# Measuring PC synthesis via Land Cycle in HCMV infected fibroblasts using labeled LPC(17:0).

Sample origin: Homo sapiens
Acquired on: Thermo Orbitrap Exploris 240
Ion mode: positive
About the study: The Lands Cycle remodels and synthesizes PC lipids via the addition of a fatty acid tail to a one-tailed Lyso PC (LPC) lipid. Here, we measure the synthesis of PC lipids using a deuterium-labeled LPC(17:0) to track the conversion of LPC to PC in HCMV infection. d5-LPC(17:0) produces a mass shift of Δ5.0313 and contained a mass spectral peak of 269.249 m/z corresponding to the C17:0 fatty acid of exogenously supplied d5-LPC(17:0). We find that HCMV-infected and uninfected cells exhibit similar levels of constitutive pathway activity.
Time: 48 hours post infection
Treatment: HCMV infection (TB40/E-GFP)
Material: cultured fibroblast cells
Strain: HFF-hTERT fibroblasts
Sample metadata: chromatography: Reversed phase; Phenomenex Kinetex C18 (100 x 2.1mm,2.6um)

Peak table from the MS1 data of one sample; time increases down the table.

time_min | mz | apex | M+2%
8.96 | 681.4990 | 2.0e5 | -
8.96 | 663.5342 | 1.8e5 | -
8.96 | 617.5496 | 1.2e5 | -
8.96 | 804.6746 | 9.1e4 | -
8.97 | 313.2737 | 1.1e6 | -
8.97 | 687.5146 | 7.7e5 | -
8.97 | 635.5012 | 7.1e5 | -
8.97 | 1211.1092 | 4.4e5 | 33
8.97 | 755.5023 | 2.2e5 | -
8.97 | 840.7019 | 1.6e5 | -
8.97 | 677.4860 | 1.6e5 | -
8.97 | 1009.8030 | 1.3e5 | -
8.97 | 707.5421 | 1.1e5 | -
8.97 | 685.5163 | 1.1e5 | -
8.98 | 670.6345 | 5.0e5 | -
8.98 | 696.6498 | 1.9e5 | -
8.98 | 657.5850 | 1.7e5 | -
8.98 | 749.4852 | 1.3e5 | -
8.98 | 876.6854 | 1.2e5 | -
8.99 | 818.7189 | 1.0e6 | 8
8.99 | 845.6826 | 3.0e5 | -
8.99 | 803.6715 | 2.6e5 | -
8.99 | 887.7258 | 1.4e5 | -
8.99 | 586.5921 | 9.2e4 | -
9.00 | 680.7029 | 7.2e5 | 12
9.00 | 784.6662 | 3.3e5 | -
9.00 | 882.6943 | 2.6e5 | -
9.00 | 666.6877 | 2.2e5 | -
9.00 | 682.6709 | 2.1e5 | -
9.00 | 676.6587 | 1.9e5 | -
9.00 | 601.5642 | 1.8e5 | -
9.00 | 766.6546 | 1.2e5 | -
9.01 | 868.7603 | 1.9e5 | -
9.02 | 606.6184 | 3.2e5 | -
9.02 | 603.5328 | 3.1e5 | -
9.02 | 563.5397 | 2.9e5 | -
9.02 | 846.6822 | 1.3e5 | -
9.02 | 760.6196 | 9.6e4 | -
9.03 | 664.5877 | 7.6e5 | -
9.03 | 748.6817 | 5.2e5 | -
9.03 | 646.6101 | 3.8e5 | -
9.03 | 850.7115 | 3.3e5 | -
9.03 | 828.7298 | 3.0e5 | -
9.03 | 725.7491 | 2.6e5 | -
9.03 | 619.4912 | 2.2e5 | -
9.03 | 645.6183 | 1.3e5 | -
9.04 | 844.6792 | 5.5e5 | -
9.04 | 669.5430 | 4.8e5 | -
9.04 | 339.2894 | 2.7e5 | -
9.04 | 768.6898 | 1.5e5 | -
9.04 | 623.5605 | 9.6e4 | -
9.04 | 734.6657 | 8.4e4 | -
9.05 | 674.6462 | 6.3e5 | -
9.05 | 668.6551 | 2.6e5 | -
9.05 | 696.6277 | 2.5e5 | -
9.05 | 710.6658 | 2.5e5 | -
9.05 | 544.4938 | 1.5e5 | -
9.06 | 656.6351 | 4.0e5 | -
9.06 | 682.6347 | 1.6e5 | -
9.06 | 775.7684 | 1.5e5 | -
9.06 | 689.5502 | 8.8e4 | -
9.07 | 632.6343 | 8.3e5 | 12
9.07 | 675.5536 | 5.6e5 | 10
9.07 | 829.6875 | 1.4e5 | -
9.07 | 661.5167 | 1.3e5 | -
9.07 | 808.6193 | 1.1e5 | -
9.07 | 782.7025 | 8.7e4 | -
9.07 | 616.5874 | 8.4e4 | -
9.08 | 740.6765 | 3.5e5 | -
9.08 | 786.6373 | 2.8e5 | -
9.08 | 844.7327 | 1.9e5 | -
9.08 | 690.6038 | 1.5e5 | -
9.08 | 792.6715 | 1.1e5 | -
9.08 | 733.7547 | 1.1e5 | -
9.09 | 672.6267 | 8.3e5 | -
9.09 | 509.4565 | 1.7e5 | -
9.09 | 855.7315 | 1.3e5 | -
9.10 | 751.7655 | 6.5e5 | 16
9.10 | 772.2740 | 4.6e5 | 53
9.10 | 777.7618 | 2.6e5 | -
9.10 | 723.7338 | 2.4e5 | -
9.10 | 676.6413 | 1.2e5 | -
9.10 | 762.7505 | 9.4e4 | -
9.10 | 600.6076 | 8.7e4 | -
9.10 | 709.7183 | 8.5e4 | -
9.11 | 763.7451 | 3.5e5 | -
9.11 | 852.6828 | 2.7e5 | -
9.11 | 862.7114 | 2.6e5 | -
9.11 | 840.7295 | 2.5e5 | -
9.11 | 708.6289 | 1.4e5 | -
9.11 | 662.6258 | 1.2e5 | -
9.11 | 691.6051 | 9.8e4 | -
9.13 | 875.7259 | 2.0e5 | -
9.13 | 720.6866 | 1.0e5 | -
9.15 | 569.5505 | 1.2e6 | 7
9.15 | 670.6709 | 7.4e5 | 10
9.15 | 763.7665 | 6.2e5 | -
9.15 | 313.2737 | 3.7e5 | -
9.15 | 828.6832 | 2.5e5 | -
9.15 | 656.6554 | 9.9e4 | -
